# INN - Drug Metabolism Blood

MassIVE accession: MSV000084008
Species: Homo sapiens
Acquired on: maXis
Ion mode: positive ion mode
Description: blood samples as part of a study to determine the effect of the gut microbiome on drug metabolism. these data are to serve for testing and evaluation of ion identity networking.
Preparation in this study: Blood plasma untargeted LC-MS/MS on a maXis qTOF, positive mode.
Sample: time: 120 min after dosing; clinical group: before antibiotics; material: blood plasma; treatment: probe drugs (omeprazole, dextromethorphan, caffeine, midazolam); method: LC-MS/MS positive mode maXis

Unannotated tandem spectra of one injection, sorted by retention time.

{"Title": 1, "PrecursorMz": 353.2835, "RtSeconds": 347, "mzs": [353.283, 351.310, 338.343, 332.309, 331.306, 318.850, 313.289, 295.285, 266.220, 264.201, 255.087, 230.145, 183.207, 163.120, 149.100, 148.088, 121.068, 117.067], "intensities": [100.00, 6.92, 8.98, 6.22, 19.81, 4.61, 5.07, 12.45, 5.53, 7.84, 7.60, 4.61, 4.84, 8.98, 5.53, 7.84, 8.29, 8.53]}

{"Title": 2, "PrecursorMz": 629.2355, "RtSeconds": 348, "mzs": [629.238, 626.580, 610.988, 586.241, 399.198, 373.126, 372.104, 371.097, 355.072, 344.092, 343.104, 343.045, 333.115, 332.103, 331.102, 310.121, 227.090, 141.095], "intensities": [52.88, 3.47, 2.62, 3.69, 2.91, 3.33, 3.26, 2.98, 5.88, 3.61, 32.67, 2.62, 5.25, 8.01, 100.00, 5.46, 3.61, 3.54]}

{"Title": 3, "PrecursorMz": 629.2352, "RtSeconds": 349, "mzs": [629.234, 627.445, 586.032, 489.762, 429.093, 355.074, 345.103, 343.099, 333.109, 332.103, 331.099, 312.783, 299.131, 267.193, 225.041, 224.071, 173.047, 87.042], "intensities": [71.34, 6.21, 6.48, 4.89, 4.89, 6.60, 4.23, 36.60, 4.36, 14.14, 100.00, 4.36, 7.00, 4.23, 4.89, 6.34, 5.55, 5.15]}

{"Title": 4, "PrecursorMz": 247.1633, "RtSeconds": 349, "mzs": [247.166, 212.137, 206.132, 204.930, 204.851, 203.141, 189.113, 185.129, 165.117, 165.096, 149.088, 125.090, 124.086, 107.967, 80.946], "intensities": [10.24, 5.97, 13.00, 4.90, 7.25, 7.68, 14.71, 7.04, 8.31, 6.40, 6.61, 9.59, 100.00, 11.30, 7.25]}

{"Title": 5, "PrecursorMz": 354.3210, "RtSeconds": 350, "mzs": [354.324, 332.302, 331.302, 314.289, 313.294, 295.242, 216.185, 209.232, 206.137, 149.098, 147.083, 131.086, 117.070, 115.056, 113.074, 95.016, 80.947, 77.005], "intensities": [53.47, 19.53, 100.00, 11.83, 43.80, 9.86, 6.90, 7.10, 6.31, 7.50, 13.61, 6.71, 6.90, 6.71, 9.08, 14.20, 6.12, 8.28]}

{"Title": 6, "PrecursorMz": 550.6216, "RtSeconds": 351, "mzs": [550.629, 549.078, 547.437, 547.392, 504.389, 495.329, 485.680, 382.744, 376.727, 371.102, 332.080, 331.012, 309.132, 293.282, 272.944, 262.792, 192.899, 133.086], "intensities": [100.00, 5.11, 5.28, 6.11, 5.11, 5.61, 4.13, 4.62, 4.29, 5.28, 4.95, 4.13, 6.43, 4.62, 6.11, 4.79, 4.79, 4.62]}

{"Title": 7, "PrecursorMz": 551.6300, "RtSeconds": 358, "mzs": [551.630, 549.443, 549.226, 547.474, 516.404, 514.381, 513.386, 509.131, 503.826, 449.294, 383.905, 328.992, 293.295, 197.072, 196.863, 190.901, 140.067, 82.945], "intensities": [100.00, 6.90, 7.47, 6.32, 7.47, 6.61, 7.47, 15.51, 6.32, 10.35, 9.77, 7.47, 10.63, 12.07, 7.19, 11.20, 7.76, 15.51]}

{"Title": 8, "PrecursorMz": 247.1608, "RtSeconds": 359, "mzs": [213.005, 190.118, 189.113, 188.082, 165.109, 148.086, 125.086, 124.086, 80.947], "intensities": [6.04, 10.39, 3.93, 3.09, 5.20, 4.35, 12.50, 100.00, 3.23]}

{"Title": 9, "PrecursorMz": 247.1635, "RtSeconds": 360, "mzs": [247.162, 230.138, 189.111, 165.111, 149.118, 148.088, 125.088, 124.084, 80.946], "intensities": [22.83, 5.44, 11.96, 9.51, 8.97, 15.22, 24.73, 100.00, 19.02]}

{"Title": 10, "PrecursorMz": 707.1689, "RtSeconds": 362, "mzs": [707.169, 704.591, 703.354, 632.665, 529.830, 476.687, 419.204, 408.855, 393.007, 373.105, 361.920, 357.062, 355.063, 302.984, 299.057, 224.068, 208.888, 162.905], "intensities": [100.00, 6.73, 5.53, 4.93, 4.18, 6.73, 4.48, 5.83, 4.93, 5.08, 5.83, 4.78, 4.18, 6.13, 5.83, 5.08, 5.38, 4.33]}

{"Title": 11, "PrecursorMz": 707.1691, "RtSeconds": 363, "mzs": [707.170, 644.002, 506.179, 447.124, 431.086, 426.872, 373.091, 371.098, 364.777, 358.073, 356.059, 342.012, 304.833, 268.985, 265.014, 224.059, 207.025, 190.900], "intensities": [100.00, 1.98, 1.22, 1.14, 3.03, 1.57, 2.88, 1.89, 1.22, 1.46, 1.34, 1.60, 1.31, 1.60, 1.81, 1.49, 1.14, 1.22]}

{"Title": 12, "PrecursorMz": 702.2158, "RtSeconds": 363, "mzs": [447.104, 446.126, 445.113, 430.094, 429.078, 372.100, 371.102, 357.077, 356.079, 355.072, 299.078, 297.080, 285.012, 281.052, 266.999, 265.014, 225.040, 223.063], "intensities": [26.44, 26.76, 41.65, 25.54, 33.74, 25.83, 100.00, 18.54, 31.30, 81.45, 16.11, 43.16, 16.71, 24.62, 15.20, 15.20, 23.10, 24.32]}

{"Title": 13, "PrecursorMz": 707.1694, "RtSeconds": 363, "mzs": [707.171, 466.109, 448.113, 447.116, 446.115, 445.115, 432.092, 373.088, 372.101, 371.095, 357.071, 355.072, 297.080, 268.993, 227.036, 146.938, 136.044, 132.984], "intensities": [100.00, 0.92, 1.69, 1.76, 1.20, 2.14, 1.53, 2.02, 3.12, 1.15, 2.84, 1.93, 1.13, 1.39, 1.24, 1.08, 0.96, 1.06]}

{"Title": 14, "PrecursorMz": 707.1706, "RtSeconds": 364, "mzs": [707.170, 705.521, 644.005, 477.010, 458.681, 425.244, 419.245, 416.905, 376.723, 372.098, 371.827, 357.071, 311.155, 299.061, 282.142, 225.066, 187.993, 80.947], "intensities": [100.00, 3.39, 2.82, 2.82, 2.90, 3.15, 2.74, 3.55, 3.15, 5.40, 2.74, 4.03, 2.74, 2.98, 3.39, 3.87, 2.74, 2.82]}

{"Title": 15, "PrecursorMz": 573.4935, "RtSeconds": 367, "mzs": [573.493, 555.406, 513.319, 506.143, 503.848, 427.291, 401.785, 398.742, 345.079, 301.164, 276.875, 259.163, 256.824, 251.129, 235.018, 219.907, 107.964, 80.947], "intensities": [100.00, 6.80, 8.81, 7.06, 7.81, 8.31, 9.57, 9.57, 10.58, 7.81, 8.31, 6.80, 6.30, 6.55, 6.80, 8.56, 9.32, 12.84]}

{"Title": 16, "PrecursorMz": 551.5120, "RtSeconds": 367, "mzs": [551.511, 414.970, 363.221, 351.163, 342.773, 298.346, 294.219, 293.069, 282.275, 281.302, 281.064, 269.869, 265.017, 244.839, 218.893, 140.069, 125.133, 82.945], "intensities": [100.00, 23.87, 24.62, 28.36, 28.36, 22.39, 25.38, 25.38, 34.34, 30.59, 29.11, 20.89, 20.89, 25.38, 27.61, 38.06, 23.14, 24.62]}

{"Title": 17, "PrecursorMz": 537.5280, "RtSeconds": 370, "mzs": [537.534, 520.524, 500.375, 499.370, 489.807, 300.307, 299.307, 283.280, 282.278, 281.294, 278.955, 254.249, 82.945], "intensities": [49.19, 2.08, 2.67, 3.62, 3.54, 7.67, 33.42, 16.48, 100.00, 30.40, 2.28, 2.32, 2.01]}

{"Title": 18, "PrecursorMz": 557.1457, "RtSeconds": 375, "mzs": [557.151, 555.417, 555.288, 554.297, 553.658, 499.258, 490.993, 477.453, 404.987, 388.997, 380.297, 373.095, 366.855, 341.927, 266.856, 224.049, 219.049, 80.947], "intensities": [86.52, 57.71, 65.38, 63.48, 100.00, 59.62, 69.24, 78.86, 82.71, 71.14, 61.52, 67.29, 86.52, 65.38, 55.76, 61.52, 71.14, 88.48]}

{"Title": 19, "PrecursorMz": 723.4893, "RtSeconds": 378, "mzs": [709.226, 703.440, 687.452, 686.444, 685.437, 664.460, 663.469, 615.860, 607.392, 555.863, 552.346, 551.321, 536.689, 527.028, 466.468, 463.679, 455.704, 439.199], "intensities": [3.83, 4.46, 7.01, 31.57, 100.00, 7.54, 15.83, 3.72, 10.52, 4.04, 4.14, 4.25, 4.36, 4.04, 3.61, 3.83, 4.78, 6.70]}

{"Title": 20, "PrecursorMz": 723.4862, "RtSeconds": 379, "mzs": [721.474, 687.443, 686.440, 685.435, 664.460, 663.453, 608.406, 607.395, 591.444, 551.328, 546.589, 527.396, 385.739, 384.139, 278.998, 245.033, 141.161, 115.961], "intensities": [5.05, 6.06, 31.23, 100.00, 13.04, 23.96, 3.67, 9.92, 3.40, 11.48, 3.49, 3.40, 3.86, 3.58, 3.77, 3.49, 3.40, 3.31]}

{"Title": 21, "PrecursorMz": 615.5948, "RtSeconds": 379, "mzs": [614.035, 612.466, 568.872, 568.330, 544.933, 535.820, 535.372, 497.387, 468.372, 446.996, 373.332, 318.885, 311.165, 304.835, 254.827, 253.092, 228.205, 206.895], "intensities": [89.63, 54.18, 52.09, 68.78, 52.09, 62.54, 72.91, 56.24, 100.00, 52.09, 52.09, 60.42, 52.09, 58.36, 66.67, 64.60, 47.94, 77.09]}

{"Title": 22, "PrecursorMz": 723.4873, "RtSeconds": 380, "mzs": [687.432, 686.439, 685.438, 665.459, 664.460, 663.454, 663.024, 608.399, 607.392, 553.364, 552.328, 551.330, 496.270, 495.266, 495.232, 439.205, 248.904], "intensities": [4.78, 27.78, 100.00, 2.91, 7.68, 26.61, 2.48, 3.38, 5.62, 2.02, 2.91, 9.33, 3.61, 7.17, 2.34, 3.98, 2.48]}

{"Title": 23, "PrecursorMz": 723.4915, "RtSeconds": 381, "mzs": [687.441, 686.435, 685.436, 664.458, 663.455, 608.395, 607.390, 552.335, 551.331, 496.272, 495.260, 440.199, 439.202], "intensities": [6.68, 26.78, 100.00, 9.13, 22.49, 4.39, 9.05, 3.32, 7.88, 2.89, 2.28, 3.23, 2.71]}

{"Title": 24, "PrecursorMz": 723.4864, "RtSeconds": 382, "mzs": [687.436, 686.438, 685.435, 685.287, 665.457, 664.453, 663.457, 608.391, 607.394, 552.328, 551.328, 496.268, 495.270, 440.207], "intensities": [5.31, 29.76, 100.00, 2.66, 2.89, 13.37, 28.81, 3.22, 9.52, 4.75, 8.99, 2.66, 9.26, 2.12]}

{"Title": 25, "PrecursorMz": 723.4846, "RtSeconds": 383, "mzs": [687.443, 686.441, 685.436, 665.466, 664.455, 663.461, 609.396, 608.390, 607.395, 552.336, 551.325, 495.263, 439.201], "intensities": [4.74, 25.56, 100.00, 3.09, 10.99, 22.34, 2.83, 3.32, 9.05, 4.24, 6.02, 8.36, 6.55]}

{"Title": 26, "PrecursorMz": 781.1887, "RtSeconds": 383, "mzs": [781.191, 778.240, 663.446, 612.466, 593.955, 533.698, 431.083, 373.090, 372.100, 371.101, 357.065, 356.071, 297.080, 284.998, 254.809, 223.062, 149.045, 115.069], "intensities": [100.00, 5.58, 4.90, 3.09, 3.09, 3.17, 3.70, 6.86, 9.95, 11.54, 3.09, 3.54, 4.98, 3.09, 3.09, 4.53, 3.02, 3.54]}

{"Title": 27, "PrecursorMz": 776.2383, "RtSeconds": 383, "mzs": [503.118, 445.118, 429.088, 417.040, 415.042, 373.098, 372.098, 371.097, 360.024, 359.031, 356.076, 355.066, 341.018, 299.062, 285.002, 282.050, 281.050, 223.062], "intensities": [19.48, 31.18, 34.08, 17.86, 26.61, 26.29, 31.49, 66.21, 18.18, 17.21, 26.29, 100.00, 34.08, 33.11, 30.83, 17.21, 48.05, 28.91]}

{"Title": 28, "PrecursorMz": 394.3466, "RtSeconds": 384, "mzs": [394.348, 378.309, 322.255, 319.231, 294.175, 288.820, 282.845, 258.816, 255.020, 245.952, 225.008, 195.971, 179.072, 138.061, 80.947], "intensities": [100.00, 6.92, 5.98, 10.69, 10.06, 5.03, 8.49, 7.23, 7.86, 8.18, 8.49, 11.32, 7.23, 10.06, 12.89]}

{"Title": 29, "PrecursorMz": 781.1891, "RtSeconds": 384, "mzs": [781.187, 448.119, 445.119, 432.090, 373.104, 372.100, 371.099, 359.058, 357.066, 356.069, 355.067, 299.083, 299.057, 297.078, 282.050, 224.062, 223.063, 124.086], "intensities": [100.00, 3.67, 3.42, 2.95, 7.22, 3.50, 4.79, 2.31, 8.80, 5.60, 3.59, 3.67, 2.82, 3.12, 5.04, 2.44, 2.86, 3.12]}

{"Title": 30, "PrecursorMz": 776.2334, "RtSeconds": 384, "mzs": [520.138, 504.106, 503.109, 446.116, 445.113, 430.086, 429.085, 372.100, 371.099, 359.025, 358.064, 356.072, 355.068, 299.057, 297.082, 285.014, 281.049, 223.060], "intensities": [17.20, 14.86, 21.86, 25.49, 31.64, 15.28, 36.52, 49.90, 78.76, 29.08, 22.08, 77.93, 100.00, 24.84, 21.02, 16.14, 29.71, 44.58]}

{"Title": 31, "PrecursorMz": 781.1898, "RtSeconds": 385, "mzs": [781.190, 778.248, 447.119, 431.083, 430.082, 374.098, 373.098, 372.101, 371.099, 357.068, 356.074, 355.066, 341.022, 300.059, 281.058, 224.062, 223.063, 124.087], "intensities": [100.00, 2.13, 3.61, 2.32, 2.70, 5.59, 6.08, 4.79, 7.64, 6.20, 4.68, 6.04, 2.20, 3.76, 2.81, 3.12, 2.81, 2.28]}

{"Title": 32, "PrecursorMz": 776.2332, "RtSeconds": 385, "mzs": [503.102, 445.126, 431.088, 430.085, 429.088, 373.112, 372.101, 371.101, 359.021, 357.067, 356.072, 355.070, 341.020, 299.057, 297.082, 267.000, 223.067, 136.050], "intensities": [18.90, 39.09, 20.52, 30.62, 61.23, 39.75, 34.86, 100.00, 23.13, 25.42, 28.00, 68.75, 24.11, 39.40, 42.33, 25.42, 45.92, 19.21]}

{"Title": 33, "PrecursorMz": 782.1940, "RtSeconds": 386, "mzs": [782.186, 668.106, 663.454, 608.392, 431.084, 427.795, 359.057, 358.058, 357.068, 352.960, 342.795, 287.008, 283.056, 282.054, 264.178, 242.843, 224.862, 123.093], "intensities": [100.00, 10.77, 12.31, 8.92, 21.23, 10.46, 9.85, 17.23, 10.15, 9.85, 15.38, 9.23, 12.00, 11.38, 11.38, 8.92, 10.46, 10.15]}

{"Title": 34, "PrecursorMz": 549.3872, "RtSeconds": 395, "mzs": [549.394, 547.368, 531.489, 513.382, 383.105, 363.790, 323.769, 298.348, 297.321, 296.836, 269.846, 229.983, 223.887, 196.864, 187.987, 161.897, 132.971, 107.963], "intensities": [100.00, 53.03, 50.59, 37.35, 49.39, 47.00, 40.97, 47.00, 37.35, 42.16, 49.39, 43.38, 45.78, 44.58, 39.77, 38.55, 39.77, 65.04]}

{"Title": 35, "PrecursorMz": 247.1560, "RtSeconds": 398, "mzs": [206.141, 166.116, 165.111, 149.089, 125.089, 124.085, 90.975], "intensities": [3.30, 2.83, 5.50, 5.82, 13.37, 100.00, 4.09]}

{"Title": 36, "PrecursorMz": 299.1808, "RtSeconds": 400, "mzs": [299.182, 282.271, 281.207, 256.252, 221.019, 184.977, 123.119, 80.948], "intensities": [100.00, 9.79, 12.16, 5.04, 7.42, 8.61, 6.82, 7.71]}

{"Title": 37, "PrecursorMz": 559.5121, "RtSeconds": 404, "mzs": [559.520, 557.483, 503.019, 432.078, 395.246, 379.026, 371.220, 330.087, 315.186, 299.153, 277.104, 268.784, 225.884, 224.979, 222.903, 208.903, 206.894, 140.905], "intensities": [100.00, 10.03, 9.12, 10.94, 9.42, 10.03, 10.94, 10.03, 10.33, 11.25, 10.33, 9.73, 9.42, 10.33, 9.12, 8.81, 10.33, 12.46]}

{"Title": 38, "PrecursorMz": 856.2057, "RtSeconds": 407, "mzs": [856.216, 837.924, 605.015, 553.979, 535.734, 522.689, 460.705, 446.199, 433.074, 418.026, 381.990, 371.102, 357.058, 298.079, 291.038, 264.855, 209.033, 140.064], "intensities": [100.00, 9.07, 7.52, 7.52, 10.18, 7.30, 9.96, 8.19, 7.30, 7.52, 7.30, 25.00, 13.27, 7.97, 7.08, 7.74, 7.52, 8.63]}

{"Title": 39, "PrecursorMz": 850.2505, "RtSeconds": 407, "mzs": [817.146, 445.122, 429.096, 415.039, 371.102, 356.067, 355.069, 350.265, 341.052, 299.063, 286.018, 267.999, 265.021, 225.048, 223.059, 206.886, 190.901, 173.078], "intensities": [29.10, 33.59, 49.24, 36.57, 100.00, 73.88, 85.06, 25.37, 35.82, 28.37, 26.12, 26.12, 49.24, 36.57, 41.80, 29.10, 30.59, 31.35]}

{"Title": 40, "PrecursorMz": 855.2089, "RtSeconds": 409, "mzs": [855.208, 447.123, 446.121, 445.124, 429.089, 374.094, 373.103, 373.056, 372.099, 357.067, 356.070, 355.067, 301.059, 300.063, 281.052, 266.998, 223.065, 216.920], "intensities": [100.00, 5.04, 6.55, 5.71, 9.99, 4.37, 12.34, 3.53, 4.37, 5.04, 8.65, 11.67, 4.53, 5.29, 3.78, 5.62, 4.62, 3.70]}

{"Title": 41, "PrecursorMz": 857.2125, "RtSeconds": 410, "mzs": [857.210, 855.209, 841.268, 740.865, 592.493, 565.055, 522.940, 500.980, 493.857, 455.691, 434.875, 430.822, 410.891, 359.025, 357.066, 356.939, 331.995, 115.070], "intensities": [39.01, 100.00, 6.39, 3.95, 3.95, 4.18, 3.95, 3.60, 4.18, 4.18, 3.72, 3.83, 4.41, 3.95, 6.16, 3.95, 4.53, 4.64]}

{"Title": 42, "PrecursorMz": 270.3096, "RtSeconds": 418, "mzs": [242.240, 186.218, 184.977, 176.921, 80.946], "intensities": [75.53, 68.89, 88.88, 75.53, 100.00]}

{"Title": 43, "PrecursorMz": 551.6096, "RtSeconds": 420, "mzs": [494.912, 464.917, 448.956, 354.157, 321.202, 305.095, 301.943, 299.353, 297.330, 251.140, 245.948, 216.970, 197.079, 196.864, 165.013, 111.043, 107.969, 80.947], "intensities": [31.88, 37.37, 30.77, 30.77, 34.08, 35.17, 38.48, 32.97, 31.88, 32.97, 30.77, 52.78, 42.86, 41.75, 38.48, 29.68, 47.26, 100.00]}

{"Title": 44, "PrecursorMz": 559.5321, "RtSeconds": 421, "mzs": [557.501, 556.357, 475.949, 474.992, 455.004, 409.938, 393.250, 353.922, 333.163, 298.340, 218.999, 200.854, 197.000, 190.881, 158.961, 138.906, 134.017, 82.944], "intensities": [61.53, 84.66, 97.48, 79.51, 69.26, 84.66, 64.11, 82.08, 84.66, 87.18, 82.08, 64.11, 100.00, 58.99, 71.84, 92.33, 71.84, 87.18]}

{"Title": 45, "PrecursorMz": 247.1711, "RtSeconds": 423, "mzs": [247.170, 234.849, 207.033, 206.142, 167.923, 148.084, 132.986, 125.088, 124.086, 123.841, 80.947], "intensities": [6.33, 4.85, 6.12, 6.33, 7.59, 13.71, 6.75, 8.86, 100.00, 5.27, 10.13]}

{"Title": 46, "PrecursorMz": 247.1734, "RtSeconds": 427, "mzs": [247.170, 206.138, 190.111, 189.106, 187.985, 182.966, 165.112, 162.998, 148.081, 135.968, 125.097, 124.086, 124.057, 84.007, 80.947], "intensities": [21.77, 9.48, 4.41, 3.20, 2.27, 5.21, 4.41, 3.47, 6.27, 2.27, 5.07, 100.00, 2.80, 5.47, 23.90]}

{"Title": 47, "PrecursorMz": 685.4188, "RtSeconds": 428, "mzs": [683.410, 683.365, 645.133, 571.396, 569.371, 464.909, 357.828, 295.072, 280.133, 266.864, 256.821, 237.107, 217.040, 212.972, 206.892, 187.989, 158.966, 107.968], "intensities": [63.06, 50.74, 56.92, 47.68, 83.04, 58.46, 52.28, 47.68, 52.28, 64.59, 52.28, 52.28, 52.28, 53.81, 100.00, 56.92, 53.81, 52.28]}

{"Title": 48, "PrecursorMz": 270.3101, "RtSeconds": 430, "mzs": [270.314, 250.975, 214.184, 209.182, 186.218, 80.948], "intensities": [100.00, 12.85, 7.92, 3.43, 5.57, 4.50]}

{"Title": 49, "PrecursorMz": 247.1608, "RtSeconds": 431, "mzs": [240.869, 231.145, 231.090, 206.140, 189.113, 189.075, 166.118, 165.113, 148.083, 126.122, 126.086, 124.086, 123.060, 80.948], "intensities": [4.29, 6.01, 3.29, 10.73, 10.02, 2.86, 3.86, 6.29, 7.15, 2.72, 4.29, 100.00, 3.00, 15.73]}

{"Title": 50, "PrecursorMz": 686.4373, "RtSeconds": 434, "mzs": [686.433, 684.460, 487.076, 481.155, 450.688, 335.834, 330.793, 318.808, 301.847, 282.243, 247.171, 216.923, 212.983, 206.894, 187.989, 174.968, 164.922, 133.980], "intensities": [100.00, 15.34, 14.88, 18.60, 19.53, 15.34, 13.95, 17.66, 16.74, 14.88, 13.95, 25.11, 13.95, 16.74, 14.41, 17.20, 13.95, 15.34]}

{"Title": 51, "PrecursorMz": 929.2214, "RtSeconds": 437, "mzs": [929.233, 927.538, 878.742, 756.961, 724.129, 714.700, 563.017, 521.150, 500.717, 432.085, 430.749, 423.735, 374.089, 371.104, 298.077, 239.092, 185.051, 80.948], "intensities": [100.00, 12.88, 12.27, 10.78, 9.58, 10.78, 9.58, 14.97, 11.68, 12.27, 11.68, 10.78, 13.17, 13.48, 9.88, 8.98, 9.58, 9.58]}

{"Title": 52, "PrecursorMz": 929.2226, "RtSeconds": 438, "mzs": [929.222, 927.594, 913.353, 576.708, 551.740, 506.736, 467.983, 447.129, 416.039, 355.064, 322.079, 282.044, 266.854, 266.173, 254.826, 226.948, 221.082, 129.988], "intensities": [100.00, 10.46, 8.64, 7.95, 8.64, 7.73, 8.18, 8.18, 7.73, 22.73, 7.95, 9.77, 12.05, 8.41, 7.50, 8.86, 7.50, 9.09]}

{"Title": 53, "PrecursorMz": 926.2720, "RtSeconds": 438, "mzs": [923.326, 770.921, 740.877, 700.941, 641.401, 586.723, 570.872, 454.859, 429.082, 415.731, 372.086, 371.096, 357.066, 356.070, 355.065, 301.046, 281.048, 216.922], "intensities": [28.34, 31.67, 30.83, 26.66, 27.49, 25.00, 39.16, 33.33, 63.33, 28.34, 35.84, 100.00, 27.49, 35.01, 50.00, 35.84, 37.50, 56.69]}

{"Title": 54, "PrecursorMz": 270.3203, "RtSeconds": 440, "mzs": [211.022, 193.998, 186.220, 139.050, 80.948, 78.905], "intensities": [56.14, 56.14, 45.60, 56.14, 100.00, 64.89]}

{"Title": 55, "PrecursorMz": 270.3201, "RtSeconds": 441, "mzs": [240.131, 222.748, 213.979, 206.133, 187.222, 186.223, 134.990, 124.084], "intensities": [66.69, 40.49, 100.00, 92.86, 57.14, 73.83, 66.69, 85.71]}

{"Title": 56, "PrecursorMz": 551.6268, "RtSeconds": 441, "mzs": [521.043, 449.837, 429.068, 398.985, 372.159, 317.924, 312.987, 308.944, 301.909, 299.350, 298.336, 211.022, 206.893, 196.860, 190.915, 187.051, 181.052, 80.948], "intensities": [15.33, 13.33, 20.67, 23.34, 22.67, 16.00, 16.67, 19.33, 21.33, 19.33, 40.67, 22.67, 18.01, 20.01, 12.67, 16.00, 16.00, 100.00]}

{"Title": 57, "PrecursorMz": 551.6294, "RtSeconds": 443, "mzs": [551.630, 535.734, 427.161, 329.947, 310.840, 309.849, 298.348, 294.918, 276.916, 266.998, 218.913, 206.890, 198.002, 184.891, 133.980, 129.985, 90.979, 80.947], "intensities": [100.00, 6.95, 6.70, 7.94, 6.20, 9.93, 35.75, 6.45, 7.94, 6.95, 8.69, 6.95, 8.44, 10.92, 10.18, 7.94, 6.95, 6.20]}

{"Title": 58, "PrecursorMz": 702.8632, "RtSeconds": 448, "mzs": [700.051, 662.987, 643.950, 632.848, 566.875, 498.894, 491.778, 432.911, 430.915, 400.804, 362.927, 352.902, 307.123, 294.936, 294.864, 242.843, 226.949, 158.962], "intensities": [10.66, 12.57, 8.47, 9.29, 12.02, 16.13, 9.56, 8.47, 35.79, 9.56, 23.77, 9.29, 8.47, 15.58, 7.92, 15.84, 100.00, 36.33]}

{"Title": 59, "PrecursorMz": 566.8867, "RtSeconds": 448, "mzs": [495.833, 431.898, 430.917, 418.212, 416.201, 362.928, 310.312, 309.326, 284.305, 283.275, 282.279, 281.293, 235.914, 226.950, 216.934, 166.090, 158.963, 90.974], "intensities": [8.39, 8.89, 26.42, 8.15, 8.64, 16.78, 32.84, 17.53, 8.89, 8.15, 8.39, 8.15, 8.39, 100.00, 9.63, 11.11, 52.83, 10.62]}

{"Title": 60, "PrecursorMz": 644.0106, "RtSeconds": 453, "mzs": [644.009, 642.126, 589.750, 582.168, 579.745, 575.813, 556.243, 534.753, 522.233, 512.807, 476.741, 427.752, 365.829, 289.731, 280.807, 280.770, 246.898, 221.983], "intensities": [100.00, 9.88, 9.88, 9.01, 12.21, 10.75, 10.47, 9.01, 11.05, 6.68, 9.01, 10.75, 7.27, 6.40, 8.14, 9.01, 10.17, 9.88]}
